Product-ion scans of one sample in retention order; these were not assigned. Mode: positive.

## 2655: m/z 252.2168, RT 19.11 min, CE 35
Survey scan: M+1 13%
207.114=999  208.099=109

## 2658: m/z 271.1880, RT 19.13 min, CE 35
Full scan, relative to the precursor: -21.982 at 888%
85.021=192  135.106=118  223.783=167  225.064=553
226.108=159  229.029=674  229.948=788  230.931=999
235.269=184  243.013=134  248.314=153  252.085=435
253.050=912  254.059=158

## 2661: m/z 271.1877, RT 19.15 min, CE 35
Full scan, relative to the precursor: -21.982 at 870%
85.113=142  127.132=194  135.033=85  141.000=124
147.019=99  188.926=73  196.974=66  225.111=583
226.996=92  228.901=999  229.854=708  230.824=967
235.144=164  253.135=903

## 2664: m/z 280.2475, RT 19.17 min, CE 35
148.999=317  166.929=107  180.045=49  204.893=999
205.923=131  233.129=96  235.065=82  239.158=81
240.165=58  249.159=53  261.074=40  262.143=92
263.105=132

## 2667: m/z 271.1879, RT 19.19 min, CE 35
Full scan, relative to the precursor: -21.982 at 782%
85.010=103  127.036=135  135.069=79  225.068=301
229.040=465  229.975=443  230.914=999  235.209=89
247.089=97  247.869=102  248.815=76  252.170=131
253.080=477  254.095=192

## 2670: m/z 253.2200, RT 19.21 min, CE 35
207.123=999  208.088=117

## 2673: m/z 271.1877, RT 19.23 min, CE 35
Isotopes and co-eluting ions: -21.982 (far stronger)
84.875=140  126.934=462  134.966=145  185.230=155
223.969=297  225.168=318  226.173=272  229.015=565
229.961=832  230.928=807  252.003=176  253.107=999
254.119=159  254.993=148

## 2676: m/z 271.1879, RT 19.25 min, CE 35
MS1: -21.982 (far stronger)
135.070=109  192.922=92  211.238=111  213.170=136
225.215=395  226.152=157  229.251=587  230.016=668
230.972=999  235.125=112  242.095=85  246.802=93
253.116=737  254.155=298

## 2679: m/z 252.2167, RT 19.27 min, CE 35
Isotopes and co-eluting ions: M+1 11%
207.044=999  208.095=91

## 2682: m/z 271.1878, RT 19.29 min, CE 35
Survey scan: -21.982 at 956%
126.956=178  134.920=105  141.106=76  215.931=80
225.138=380  227.030=81  228.983=720  229.950=500
230.928=999  235.167=90  247.096=147  252.302=320
253.176=773  254.160=197

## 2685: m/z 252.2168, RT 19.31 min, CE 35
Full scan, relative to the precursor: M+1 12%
207.097=999  208.119=113

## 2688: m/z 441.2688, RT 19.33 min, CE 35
165.051=401  195.215=308  247.197=243  268.994=449
283.103=352  327.072=262  371.852=290  372.679=364
394.156=245  395.303=999  399.187=988  401.056=841
411.269=688  423.987=547

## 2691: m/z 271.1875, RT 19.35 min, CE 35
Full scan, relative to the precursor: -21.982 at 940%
85.114=252  126.985=238  211.001=151  224.005=245
225.025=350  227.168=195  229.037=971  230.038=727
230.971=989  235.174=145  248.875=214  252.081=188
253.089=999  254.167=199

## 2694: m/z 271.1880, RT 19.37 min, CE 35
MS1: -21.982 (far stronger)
85.065=164  127.007=159  134.994=146  159.194=150
213.215=107  215.243=126  225.005=260  226.964=148
228.938=830  230.133=806  231.008=982  248.844=227
252.199=415  253.005=999

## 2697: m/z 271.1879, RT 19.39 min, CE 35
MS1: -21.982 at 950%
85.079=264  127.017=401  134.915=157  198.973=106
223.824=172  224.913=598  227.192=89  228.934=999
229.851=774  231.011=887  248.795=85  253.128=988
254.253=128  262.206=108

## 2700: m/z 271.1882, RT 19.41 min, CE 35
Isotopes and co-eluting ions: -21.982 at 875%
85.025=131  126.877=397  134.962=118  192.880=76
197.210=111  211.177=86  225.186=502  226.080=154
228.925=599  229.892=729  230.908=894  243.074=56
252.970=999  254.260=157

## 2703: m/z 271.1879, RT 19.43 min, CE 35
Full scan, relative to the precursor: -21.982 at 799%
85.084=106  126.975=257  210.983=189  224.237=100
225.101=567  226.082=104  228.055=95  229.182=415
229.902=454  230.900=999  244.139=78  246.970=95
253.185=678  254.187=125

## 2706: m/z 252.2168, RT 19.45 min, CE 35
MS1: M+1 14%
207.098=999  208.111=112

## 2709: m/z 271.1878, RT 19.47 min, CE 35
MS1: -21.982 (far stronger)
127.058=248  134.928=107  224.048=134  224.992=539
226.078=226  227.201=131  228.751=634  229.841=610
230.999=999  240.069=181  247.167=143  252.093=298
253.090=929  254.127=105

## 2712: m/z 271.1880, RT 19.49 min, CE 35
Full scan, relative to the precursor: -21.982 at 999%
85.056=120  135.070=92  189.221=91  223.995=185
225.040=232  226.188=139  229.000=639  229.882=579
230.955=919  235.031=163  242.874=171  252.138=192
253.122=999  254.020=203

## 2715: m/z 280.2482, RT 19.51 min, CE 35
149.120=338  166.970=100  180.108=74  204.871=999
205.944=110  233.028=99  234.067=49  235.074=73
240.011=50  249.167=64  262.217=110  263.129=109

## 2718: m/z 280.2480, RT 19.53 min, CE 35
148.968=343  162.938=42  167.047=76  180.101=44
204.836=999  205.902=159  233.176=83  235.109=115
238.027=42  238.898=56  240.016=110  248.872=63
262.168=84  262.979=81

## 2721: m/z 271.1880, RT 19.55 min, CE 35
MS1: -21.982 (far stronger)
85.093=298  126.919=156  159.171=126  211.182=130
225.087=330  226.902=107  228.983=532  229.909=687
231.018=792  235.148=159  243.242=112  252.138=132
253.152=999  254.964=67

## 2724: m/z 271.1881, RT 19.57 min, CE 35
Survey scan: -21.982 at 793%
85.099=90  127.021=322  135.177=87  211.185=206
225.134=458  229.063=681  229.978=602  231.009=673
239.078=73  247.028=102  252.215=211  253.084=999
254.040=100  256.133=82

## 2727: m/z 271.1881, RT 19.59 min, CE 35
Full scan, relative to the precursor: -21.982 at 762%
85.108=202  123.052=71  127.025=186  189.042=72
196.842=87  225.081=314  229.064=528  229.892=515
230.942=747  235.073=113  236.262=72  241.995=65
253.004=999  254.111=192

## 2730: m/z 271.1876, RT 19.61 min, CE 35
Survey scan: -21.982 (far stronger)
145.176=68  158.138=122  159.026=87  171.938=73
197.006=57  211.172=70  225.112=420  226.948=86
228.994=676  229.884=392  230.887=531  236.018=99
253.046=999  254.088=240

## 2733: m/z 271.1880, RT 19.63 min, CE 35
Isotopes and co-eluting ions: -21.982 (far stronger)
85.013=113  127.019=350  131.109=82  133.159=88
225.117=572  226.147=95  227.111=84  228.879=780
229.930=562  230.846=999  246.904=117  253.114=956
254.081=101  254.888=100

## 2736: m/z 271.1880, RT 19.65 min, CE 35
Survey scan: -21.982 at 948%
84.974=127  173.104=98  220.251=121  223.948=101
225.022=327  226.122=72  226.776=131  228.979=652
229.839=502  230.866=895  244.070=103  253.159=999
254.255=102  255.233=169

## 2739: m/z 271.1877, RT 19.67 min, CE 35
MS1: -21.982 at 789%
85.017=134  126.986=273  135.113=159  140.951=128
171.134=125  211.110=144  223.969=89  225.142=433
229.018=685  229.929=367  230.897=999  252.178=321
253.066=943  254.065=179

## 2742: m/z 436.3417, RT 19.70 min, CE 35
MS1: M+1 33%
390.988=999  391.942=83

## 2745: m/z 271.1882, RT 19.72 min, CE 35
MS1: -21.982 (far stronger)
85.023=122  113.136=89  127.089=144  134.999=104
225.138=230  229.046=405  229.964=237  230.998=871
238.853=120  242.087=86  247.773=87  252.318=154
253.155=999  254.092=75

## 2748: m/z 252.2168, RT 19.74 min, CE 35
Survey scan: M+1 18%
207.037=999  208.052=112

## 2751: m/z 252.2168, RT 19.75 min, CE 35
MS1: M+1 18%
207.075=999  208.114=131

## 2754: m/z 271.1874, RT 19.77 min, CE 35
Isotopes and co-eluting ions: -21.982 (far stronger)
85.086=201  177.899=99  211.094=126  224.940=683
226.127=362  227.152=273  229.081=935  230.006=662
230.894=857  239.271=156  242.919=130  246.725=281
253.165=999  254.072=408

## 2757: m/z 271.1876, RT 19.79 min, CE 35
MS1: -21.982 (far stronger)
85.045=114  127.086=189  224.978=534  225.923=201
229.006=856  230.003=724  230.968=999  239.172=81
242.798=109  252.101=250  253.154=562  254.109=134
255.110=92  262.125=84

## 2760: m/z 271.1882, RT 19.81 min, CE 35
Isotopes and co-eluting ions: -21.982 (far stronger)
85.056=151  127.166=135  224.106=162  225.032=357
226.140=310  229.036=816  230.068=604  231.067=922
234.874=227  246.754=160  248.902=129  252.213=246
253.199=999  254.150=127

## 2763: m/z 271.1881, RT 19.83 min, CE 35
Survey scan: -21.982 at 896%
126.876=193  158.960=53  211.010=106  224.071=157
224.995=413  226.108=60  227.176=63  229.016=582
229.880=594  230.860=999  248.830=190  252.167=240
253.027=674  254.182=118

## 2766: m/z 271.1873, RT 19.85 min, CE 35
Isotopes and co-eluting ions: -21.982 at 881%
85.022=106  127.005=321  210.875=101  224.023=202
225.174=407  226.156=149  227.261=100  228.973=550
230.049=659  230.961=728  235.222=86  252.155=213
253.167=999  254.146=157

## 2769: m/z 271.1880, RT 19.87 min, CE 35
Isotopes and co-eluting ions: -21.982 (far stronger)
85.042=67  127.168=220  134.988=178  158.195=69
212.214=65  224.960=435  227.127=90  228.954=789
229.881=398  230.863=674  238.760=64  252.034=413
253.027=999  255.186=64

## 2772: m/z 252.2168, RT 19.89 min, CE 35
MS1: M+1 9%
207.120=999  208.069=118

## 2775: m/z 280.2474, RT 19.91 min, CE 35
149.029=274  166.907=61  180.178=60  204.842=999
205.935=113  233.031=63  235.127=101  238.811=49
240.162=71  260.998=42  262.022=87  263.081=75

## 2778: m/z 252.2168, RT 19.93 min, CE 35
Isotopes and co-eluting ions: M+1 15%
207.099=999  208.208=98

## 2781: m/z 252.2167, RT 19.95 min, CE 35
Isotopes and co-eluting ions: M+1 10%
207.105=999  208.214=83

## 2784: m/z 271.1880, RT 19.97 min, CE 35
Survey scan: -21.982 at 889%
127.090=172  135.015=70  199.218=77  211.174=82
224.023=133  225.034=464  229.018=811  229.918=358
230.928=999  248.113=164  252.267=66  253.175=635
254.182=120  255.232=68

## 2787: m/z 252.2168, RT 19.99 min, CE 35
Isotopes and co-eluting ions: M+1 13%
207.089=999  208.137=106

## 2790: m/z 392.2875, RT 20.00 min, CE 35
149.014=999  150.116=83  166.999=217  278.966=345

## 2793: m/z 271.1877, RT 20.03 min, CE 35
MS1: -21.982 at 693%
85.002=87  126.947=194  141.040=106  198.904=81
225.047=438  226.192=93  228.939=678  230.164=313
230.998=660  235.215=146  243.237=79  251.805=199
252.963=999  253.971=96

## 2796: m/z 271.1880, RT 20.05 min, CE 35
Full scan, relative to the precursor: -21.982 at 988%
126.896=372  212.044=70  224.040=89  225.044=336
226.055=118  229.041=609  229.865=524  230.899=752
235.184=147  247.842=135  252.166=258  253.190=999
254.137=102  262.289=73

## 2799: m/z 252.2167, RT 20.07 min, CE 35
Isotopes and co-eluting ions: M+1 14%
207.086=999  208.153=107

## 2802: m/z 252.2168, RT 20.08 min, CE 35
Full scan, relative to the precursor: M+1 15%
207.051=999  208.105=95

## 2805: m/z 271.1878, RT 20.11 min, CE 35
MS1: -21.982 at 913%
126.946=284  198.231=78  211.002=86  223.798=88
225.123=603  226.114=223  227.099=105  229.006=999
229.914=817  231.004=779  246.905=80  252.029=232
253.054=969  254.037=163

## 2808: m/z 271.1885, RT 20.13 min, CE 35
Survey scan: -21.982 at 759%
127.039=154  157.961=185  224.927=619  226.092=127
229.145=501  229.984=392  230.843=999  242.183=150
248.041=247  248.927=127  251.960=174  252.964=817
254.063=140  255.049=194

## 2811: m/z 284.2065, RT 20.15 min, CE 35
239.098=999  240.133=84

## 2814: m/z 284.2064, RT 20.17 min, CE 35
239.110=999  240.185=87

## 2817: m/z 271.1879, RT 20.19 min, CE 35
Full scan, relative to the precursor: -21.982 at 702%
85.066=172  127.057=147  134.891=130  211.149=100
225.057=465  226.146=100  227.133=113  229.024=595
229.822=559  230.949=902  239.254=127  252.305=439
253.186=999  254.105=208

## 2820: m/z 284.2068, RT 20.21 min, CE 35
239.124=999  240.179=75

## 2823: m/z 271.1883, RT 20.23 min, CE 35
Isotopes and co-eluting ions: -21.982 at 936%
85.122=159  195.137=88  223.822=194  225.110=264
226.288=81  227.017=75  228.968=695  230.111=587
230.958=863  235.031=146  243.153=84  246.986=179
252.103=176  253.125=999

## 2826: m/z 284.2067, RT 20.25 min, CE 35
239.075=999  240.179=82

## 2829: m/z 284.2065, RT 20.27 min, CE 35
239.099=999  240.210=83

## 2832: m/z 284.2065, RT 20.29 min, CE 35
239.083=999  240.138=90

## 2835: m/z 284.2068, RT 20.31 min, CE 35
239.108=999  240.166=76

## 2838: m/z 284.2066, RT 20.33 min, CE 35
239.079=999  240.193=64

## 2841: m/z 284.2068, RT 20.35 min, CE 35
239.082=999  240.093=64

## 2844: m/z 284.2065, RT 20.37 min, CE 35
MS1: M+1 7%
239.140=999  240.263=66

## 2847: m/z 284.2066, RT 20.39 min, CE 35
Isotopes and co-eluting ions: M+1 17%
239.104=999  240.187=87

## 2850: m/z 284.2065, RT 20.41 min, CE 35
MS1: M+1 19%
239.108=999  240.206=74

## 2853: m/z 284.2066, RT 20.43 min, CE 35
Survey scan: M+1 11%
239.086=999  240.099=90

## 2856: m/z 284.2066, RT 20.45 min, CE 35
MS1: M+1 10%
239.080=999

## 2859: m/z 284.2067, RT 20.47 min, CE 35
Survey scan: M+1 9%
239.115=999  240.127=68

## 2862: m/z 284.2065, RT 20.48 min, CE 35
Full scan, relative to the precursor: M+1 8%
239.120=999  240.106=96

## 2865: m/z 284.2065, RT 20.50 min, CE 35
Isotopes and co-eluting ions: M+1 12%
239.097=999  240.080=74

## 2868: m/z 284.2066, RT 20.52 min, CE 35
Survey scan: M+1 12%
239.089=999  240.233=83

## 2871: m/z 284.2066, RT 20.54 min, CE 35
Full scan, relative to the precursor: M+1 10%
239.140=999  240.279=74

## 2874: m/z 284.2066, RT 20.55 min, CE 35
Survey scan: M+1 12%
239.147=999  240.252=75

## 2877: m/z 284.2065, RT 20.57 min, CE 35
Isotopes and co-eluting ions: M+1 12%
239.116=999  240.090=87

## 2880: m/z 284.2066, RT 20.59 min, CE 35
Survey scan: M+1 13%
239.134=999  240.092=76

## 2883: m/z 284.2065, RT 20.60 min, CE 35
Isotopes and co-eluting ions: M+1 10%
239.103=999  240.156=60

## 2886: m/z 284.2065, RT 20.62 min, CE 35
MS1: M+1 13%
239.113=999  240.199=66

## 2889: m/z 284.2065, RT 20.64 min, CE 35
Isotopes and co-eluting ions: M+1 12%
239.100=999  240.152=84

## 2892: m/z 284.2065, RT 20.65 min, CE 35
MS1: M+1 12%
239.077=999  240.121=77

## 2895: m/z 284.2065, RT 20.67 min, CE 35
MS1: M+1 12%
239.067=999  240.226=78

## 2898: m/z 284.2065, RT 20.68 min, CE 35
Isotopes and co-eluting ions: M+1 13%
239.081=999  240.151=90

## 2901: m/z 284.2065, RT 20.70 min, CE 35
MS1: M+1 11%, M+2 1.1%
239.062=999  240.203=86

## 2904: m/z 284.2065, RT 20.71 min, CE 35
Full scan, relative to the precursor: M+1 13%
239.097=999  240.176=82

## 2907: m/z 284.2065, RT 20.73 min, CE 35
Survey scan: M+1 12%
239.082=999  240.207=76

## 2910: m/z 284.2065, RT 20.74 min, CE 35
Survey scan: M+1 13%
239.089=999  240.154=80

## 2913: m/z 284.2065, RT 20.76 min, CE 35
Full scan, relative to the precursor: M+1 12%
239.112=999  240.119=69

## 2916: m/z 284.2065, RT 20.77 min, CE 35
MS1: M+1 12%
239.104=999  240.162=82

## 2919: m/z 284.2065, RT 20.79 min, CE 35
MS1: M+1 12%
239.098=999  240.153=99

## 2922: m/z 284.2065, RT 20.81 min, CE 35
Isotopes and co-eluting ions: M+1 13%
239.105=999  240.193=81

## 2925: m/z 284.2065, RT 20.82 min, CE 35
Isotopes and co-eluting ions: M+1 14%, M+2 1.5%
239.132=999  240.260=75

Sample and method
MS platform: LTQ-FT (Thermo Fisher Scientific)
Sample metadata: blank or medium control
Dataset: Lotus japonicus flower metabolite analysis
